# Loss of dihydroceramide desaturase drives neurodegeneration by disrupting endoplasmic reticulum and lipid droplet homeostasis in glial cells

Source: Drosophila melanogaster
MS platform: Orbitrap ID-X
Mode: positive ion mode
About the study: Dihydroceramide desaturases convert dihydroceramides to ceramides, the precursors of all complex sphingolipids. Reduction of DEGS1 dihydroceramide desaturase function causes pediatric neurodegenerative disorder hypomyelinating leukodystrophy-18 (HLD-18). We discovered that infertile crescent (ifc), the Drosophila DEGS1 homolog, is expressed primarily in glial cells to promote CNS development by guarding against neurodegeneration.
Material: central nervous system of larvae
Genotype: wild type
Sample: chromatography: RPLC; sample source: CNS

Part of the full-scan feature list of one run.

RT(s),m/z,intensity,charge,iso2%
813,1101.442,6.7e4,1,-
813,904.591,4.1e5,1,18
813,903.497,1.9e5,1,15
813,897.481,6.9e4,1,29
813,1233.442,5.1e4,1,-
813,573.488,4.9e4,-,-
813,946.637,4.8e4,1,22
813,762.528,1.4e5,1,-
813,1057.478,1.4e5,-,-
813,1079.460,1.1e5,-,-
813,1255.424,5.6e4,1,-
815,708.457,8.7e4,1,-
815,678.507,3.2e5,1,10
815,529.392,1.0e5,-,-
815,626.499,9.9e4,1,-
815,616.497,7.2e4,1,-
815,547.403,7.0e4,-,-
815,654.530,5.3e4,1,-
815,574.450,7.3e4,1,-
815,592.461,6.0e4,1,-
820,670.242,1.4e5,1,36
820,224.907,4.7e4,-,-
823,1026.421,6.0e4,1,-
824,754.562,3.8e5,1,15
824,726.530,2.6e5,1,13
824,828.476,1.8e5,1,-
824,829.570,1.5e5,1,13
824,653.441,1.4e5,1,12
824,711.494,1.4e5,-,-
824,982.458,1.4e5,1,14
824,1004.439,1.1e5,1,18
824,822.460,6.0e4,1,-
824,885.632,5.6e4,1,-
824,871.617,4.7e4,1,-
824,697.479,9.6e4,-,-
824,960.476,8.5e4,1,-
826,823.604,5.1e4,1,-
827,678.464,9.0e4,-,-
827,1007.406,5.9e4,-,-
827,1029.388,5.7e4,-,-
827,853.424,1.4e5,1,15
827,762.438,5.4e4,-,-
828,875.406,8.2e4,1,-
828,897.388,5.5e4,-,-
828,492.478,2.9e5,1,7
828,802.536,1.1e5,1,17
828,734.617,6.8e4,1,-
828,847.409,5.6e4,-,-
828,869.390,5.0e4,1,-
828,1051.370,5.0e4,1,-
828,831.442,2.3e5,1,12
828,677.461,2.3e5,-,-
828,809.460,9.5e4,1,-
828,720.601,6.0e4,-,-
828,1265.985,5.7e4,1,39
828,717.449,4.9e4,1,-
829,1008.772,5.7e4,-,-
829,615.486,9.0e4,-,-
829,696.541,5.2e4,1,-
830,762.528,1.9e5,1,-
830,573.488,8.6e4,1,-
830,1006.766,2.3e5,1,-
830,503.887,1.6e5,2,-
830,910.437,9.9e4,1,-
830,788.478,5.6e4,-,-
830,1344.979,5.0e4,1,-
831,756.455,1.0e5,1,-
831,715.500,8.1e4,-,-
831,571.472,6.9e4,1,-
831,813.612,5.3e4,-,-
831,954.400,5.0e4,-,-
831,734.473,3.3e5,1,11
831,726.504,2.4e5,1,-
831,902.468,8.6e4,-,-
831,932.419,7.6e4,1,-
831,888.455,6.9e4,1,-
832,561.430,1.2e5,1,-
832,575.445,9.8e4,1,-
832,799.596,6.2e4,-,-
833,590.481,1.1e5,1,-
834,618.513,4.0e5,1,-
834,539.374,1.5e5,1,-
835,552.197,1.6e5,1,24
835,823.604,2.1e5,1,-
838,549.488,1.9e5,1,11
838,853.481,6.3e4,1,-
838,752.546,2.0e5,1,11
838,831.499,1.6e5,1,24
838,854.576,1.3e5,1,16
838,742.538,9.2e4,1,-
838,723.494,6.9e4,1,-
839,809.517,1.9e5,1,15
839,679.457,8.5e4,1,-
839,780.577,3.3e5,1,15
839,610.504,1.1e5,1,-
839,737.510,1.5e5,1,14
839,582.473,1.0e5,1,-
839,632.792,5.1e4,-,-
840,636.460,9.2e4,-,-
840,660.791,4.8e4,-,-
841,242.917,2.2e5,-,-
841,788.544,9.1e4,1,-
844,612.483,1.9e5,1,-
844,792.599,4.9e4,1,-
846,734.550,7.4e4,-,-
846,1104.447,8.2e4,1,-
846,731.572,7.5e4,1,-
846,856.651,7.4e4,1,-
847,906.502,8.1e4,1,-
847,810.478,5.8e4,1,-
847,950.465,2.4e5,1,16
847,837.497,1.9e5,1,15
847,1460.067,1.5e5,1,33
847,972.448,1.4e5,1,11
847,788.591,1.2e5,1,-
847,820.507,1.1e5,1,-
847,774.575,9.9e4,1,-
847,768.494,9.5e4,1,-
847,1126.429,8.7e4,1,-
847,944.450,7.7e4,-,-
847,1148.410,6.9e4,1,-
847,1057.424,5.5e4,1,-
847,1170.392,5.3e4,-,-
847,817.643,8.3e4,-,-
847,966.432,8.0e4,1,-
847,814.490,7.7e4,1,-
848,831.658,7.9e4,1,-
848,753.021,6.6e4,-,-
849,735.500,2.0e5,1,-
849,848.515,5.2e4,-,-
850,661.482,2.6e5,1,-
850,756.478,7.1e4,1,-
850,647.466,2.1e5,1,-
851,676.518,2.2e5,1,11
851,641.385,6.6e4,1,-
851,652.515,7.9e4,1,-
851,753.626,6.6e4,-,-
851,376.313,7.9e4,-,-
852,787.596,8.5e4,-,-
852,760.489,2.7e5,1,12
852,782.471,8.5e4,1,-
852,914.470,5.1e4,1,-
853,768.554,1.1e5,1,17
853,936.452,7.6e4,1,-
853,958.434,6.0e4,1,-
853,744.453,5.0e4,-,-
853,632.492,5.4e4,-,-
855,817.259,1.3e5,-,-
855,612.163,7.4e4,1,30
855,685.461,7.9e4,-,-
855,781.188,4.8e4,1,45
856,860.421,5.1e4,-,-
856,672.541,9.4e4,1,-
856,818.259,9.1e4,1,38
857,706.439,7.4e4,1,-
857,521.456,6.6e4,-,-
857,706.529,6.1e4,1,-
857,684.457,2.0e5,-,-
857,636.450,7.1e4,1,-
857,468.390,5.4e4,-,-
858,879.497,2.4e5,1,15
858,873.481,8.4e4,1,-
858,922.638,5.8e4,1,-
858,936.653,4.9e4,1,-
858,1033.478,1.3e5,1,-
858,1055.460,1.2e5,1,16
858,1077.442,6.8e4,1,-
858,1011.497,4.8e4,-,-
860,304.300,7.5e4,-,-
860,494.566,7.5e4,1,-
861,502.316,5.2e4,-,-
862,798.460,5.2e4,-,-
862,700.491,1.3e5,1,15
862,749.576,5.5e4,1,-
863,635.512,2.6e5,1,-
863,804.476,1.7e5,1,14
863,805.570,1.7e5,1,16
863,812.624,1.4e5,1,-
863,958.458,1.2e5,1,16
863,980.439,1.1e5,1,-
863,748.572,9.9e4,-,-
863,936.476,8.8e4,1,-
863,1002.421,7.0e4,-,-
863,718.538,6.9e4,-,-
864,710.491,6.0e4,-,-
865,743.484,6.1e4,1,-
867,766.558,7.6e4,1,41
867,742.583,7.2e4,1,-
867,1130.463,6.8e4,1,-
867,1174.426,4.8e4,1,-
867,543.341,4.8e4,-,-
867,738.528,2.7e5,1,11
867,549.488,1.6e5,1,-
867,998.463,1.1e5,1,-
867,779.037,7.8e4,-,-
867,538.447,6.3e4,1,-
867,847.526,6.3e4,-,-
867,721.502,6.2e4,-,-
868,836.494,6.5e4,-,-
868,722.505,5.5e4,1,-
